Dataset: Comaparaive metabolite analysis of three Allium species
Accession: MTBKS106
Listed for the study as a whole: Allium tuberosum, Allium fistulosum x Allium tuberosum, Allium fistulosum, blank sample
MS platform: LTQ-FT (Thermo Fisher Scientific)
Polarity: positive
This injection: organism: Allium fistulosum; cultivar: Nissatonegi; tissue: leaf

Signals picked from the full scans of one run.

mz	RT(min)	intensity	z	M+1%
195.009	33.14	3.4e4	-	-
428.944	33.14	2.5e4	-	-
810.399	33.16	8.3e4	-	-
557.981	33.16	6.4e4	-	-
546.017	33.16	5.7e4	-	-
300.511	33.16	4.2e4	-	-
215.522	33.16	3.3e4	-	-
620.035	33.16	3.3e4	-	-
279.998	33.16	2.7e4	-	-
559.977	33.16	1.9e4	-	-
393.990	33.20	7.7e4	-	-
517.063	33.20	3.5e4	-	-
818.412	33.20	2.0e4	-	-
380.041	33.20	1.2e4	-	-
382.029	33.23	2.1e4	-	-
142.097	33.26	3.2e4	-	-
198.185	33.29	1.8e4	-	-
397.045	33.32	6.2e4	-	-
415.056	33.32	2.4e4	-	-
242.078	33.32	1.5e4	-	-
224.015	33.32	1.1e4	-	-
316.092	33.35	7.6e4	-	-
1023.329	33.35	2.7e4	-	-
432.082	33.35	2.0e4	-	-
315.088	33.35	2.0e4	-	-
481.141	33.35	1.9e4	-	-
389.116	33.35	1.4e4	-	-
463.130	33.38	6.6e4	-	-
223.064	33.38	5.9e4	-	-
359.750	33.38	2.0e4	-	-
241.077	33.42	4.0e4	-	-
540.603	33.42	1.1e4	-	-
327.057	33.45	6.9e4	-	-
561.231	33.45	2.9e4	-	-
377.041	33.48	6.2e4	-	-
535.051	33.48	2.5e4	-	-
359.744	33.48	1.6e4	-	-
227.983	33.48	1.5e4	-	-
284.097	33.51	2.0e4	-	-
282.096	33.51	1.2e4	-	-
810.399	33.54	7.7e4	-	-
264.090	33.57	5.3e4	-	-
633.977	33.57	1.8e4	-	-
381.018	33.57	1.1e4	-	-
223.064	33.60	7.0e4	-	-
382.029	33.60	1.9e4	-	-
266.232	33.63	3.0e4	-	-
195.088	33.63	1.1e4	-	-
1132.739	33.66	1.6e4	-	-
211.028	33.68	3.3e4	-	-
378.029	33.68	1.8e4	-	-
380.036	33.68	1.7e4	-	-
317.094	33.68	1.4e4	-	-
351.979	33.71	2.4e4	-	-
578.311	33.79	2.4e4	-	-
223.064	33.82	5.1e4	-	-
390.111	33.82	4.5e4	-	-
1395.433	33.82	4.2e4	-	-
142.098	33.82	2.7e4	-	-
653.137	33.82	1.3e4	-	-
380.025	33.82	1.1e4	-	-
541.281	33.85	2.6e4	-	-
811.384	33.85	1.9e4	-	-
297.082	33.85	1.9e4	-	-
239.212	33.85	1.2e4	-	-
1059.806	33.88	3.7e4	-	-
811.436	33.88	2.4e4	-	-
269.809	33.88	2.0e4	-	-
810.399	33.91	7.1e4	-	-
848.247	33.91	4.8e4	-	-
848.648	33.91	3.4e4	-	-
1394.766	33.91	3.2e4	1	84
1047.079	33.91	3.2e4	-	-
409.031	33.91	1.2e4	-	-
848.047	33.94	5.3e4	-	-
505.099	33.94	3.9e4	-	-
465.127	33.94	1.9e4	-	-
540.601	33.94	1.4e4	-	-
848.447	33.97	5.7e4	-	-
1046.578	33.97	5.6e4	-	-
1046.827	33.97	5.0e4	-	-
1395.099	33.97	3.8e4	-	-
847.845	33.97	2.5e4	-	-
376.032	33.97	2.5e4	-	-
1046.076	33.97	2.3e4	-	-
223.015	33.97	1.4e4	-	-
227.983	33.97	1.2e4	-	-
1124.680	34.00	1.4e4	-	-
223.064	34.05	5.7e4	-	-
1060.056	34.05	3.1e4	-	-
142.097	34.05	3.0e4	-	-
1394.430	34.05	2.6e4	-	-
539.622	34.05	1.9e4	-	-
391.284	34.05	1.7e4	-	-
332.279	34.08	6.1e4	-	-
236.184	34.08	5.1e4	-	-
1046.326	34.08	4.3e4	-	-
377.041	34.11	6.5e4	-	-
540.612	34.11	6.0e4	-	-
534.061	34.11	1.1e4	-	-
628.194	34.14	2.3e4	-	-
142.098	34.17	3.0e4	-	-
315.089	34.24	3.4e4	-	-
242.077	34.24	2.8e4	-	-
227.983	34.24	1.2e4	-	-
612.290	34.24	1.1e4	-	-
609.241	34.27	1.7e4	-	-
380.036	34.27	1.5e4	-	-
223.064	34.30	6.0e4	-	-
142.097	34.30	3.3e4	-	-
539.617	34.30	2.4e4	-	-
242.074	34.33	6.1e4	-	-
397.045	34.33	3.7e4	-	-
1023.330	34.36	2.2e4	-	-
224.186	34.36	1.5e4	-	-
377.046	34.39	1.2e4	-	-
241.070	34.42	2.1e4	-	-
419.191	34.42	2.1e4	-	-
223.064	34.45	6.6e4	-	-
559.215	34.45	4.0e4	-	-
269.813	34.45	2.1e4	-	-
269.809	34.45	2.1e4	-	-
810.844	34.45	1.4e4	-	-
578.812	34.45	1.3e4	-	-
325.042	34.47	4.7e4	-	-
342.068	34.47	3.5e4	-	-
266.233	34.47	3.1e4	-	-
933.316	34.47	2.7e4	-	-
464.130	34.47	2.3e4	-	-
195.088	34.47	1.2e4	-	-
812.420	34.50	2.8e4	-	-
376.032	34.50	2.6e4	-	-
357.068	34.56	4.4e4	-	-
397.045	34.56	4.0e4	-	-
649.229	34.56	2.0e4	-	-
821.837	34.59	4.3e4	-	-
506.099	34.59	1.3e4	-	-
821.637	34.62	6.9e4	-	-
390.111	34.62	4.8e4	-	-
821.035	34.62	2.7e4	-	-
182.985	34.62	1.4e4	-	-
1026.042	34.65	5.4e4	-	-
541.282	34.65	2.1e4	-	-
1013.815	34.68	2.7e4	-	-
284.098	34.68	2.6e4	-	-
317.037	34.68	2.2e4	-	-
1120.729	34.68	1.9e4	-	-
394.366	34.68	1.9e4	-	-
821.419	34.68	1.8e4	-	-
1350.519	34.68	1.2e4	-	-
1349.749	34.71	8.1e4	3	226
1026.293	34.71	7.4e4	2	98
821.236	34.71	6.2e4	-	-
810.885	34.71	3.1e4	-	-
308.000	34.71	2.5e4	-	-
243.071	34.75	5.8e4	-	-
242.074	34.75	5.2e4	-	-
241.077	34.75	4.2e4	-	-
283.100	34.75	3.1e4	-	-
315.089	34.75	2.8e4	-	-
1350.135	34.75	2.4e4	-	-
536.049	34.75	2.0e4	-	-
1350.804	34.75	1.9e4	-	-
821.220	34.75	1.4e4	-	-
1012.813	34.78	7.6e4	2	125
810.933	34.78	4.5e4	-	-
1012.563	34.78	4.3e4	-	-
1350.028	34.78	2.7e4	3	135
309.998	34.78	2.2e4	-	-
222.016	34.78	2.0e4	-	-
380.023	34.78	1.1e4	-	-
822.038	34.84	2.4e4	-	-
1026.515	34.84	1.5e4	-	-
933.317	34.84	1.4e4	-	-
391.108	34.88	4.1e4	-	-
1351.753	34.88	3.8e4	-	-
378.028	34.88	1.8e4	-	-
551.209	34.88	1.7e4	-	-
1350.185	34.88	1.3e4	-	-
591.241	34.91	6.8e4	-	-
965.342	34.91	3.6e4	1	62
1026.770	34.91	2.1e4	-	-
1368.049	34.91	2.1e4	-	-
610.305	34.91	1.9e4	-	-
243.071	34.94	6.3e4	-	-
242.074	34.94	5.6e4	-	-
228.196	34.94	5.3e4	-	-
374.095	34.94	4.2e4	-	-
539.613	34.97	2.0e4	-	-
419.191	34.97	1.6e4	-	-
198.185	34.97	1.6e4	-	-
222.016	34.97	1.4e4	-	-
318.089	34.97	1.3e4	-	-
179.874	35.00	1.7e4	-	-
380.037	35.00	1.2e4	-	-
377.041	35.06	6.1e4	-	-
559.215	35.06	5.6e4	-	-
325.042	35.06	4.5e4	-	-
342.068	35.06	2.9e4	-	-
610.259	35.06	1.6e4	-	-
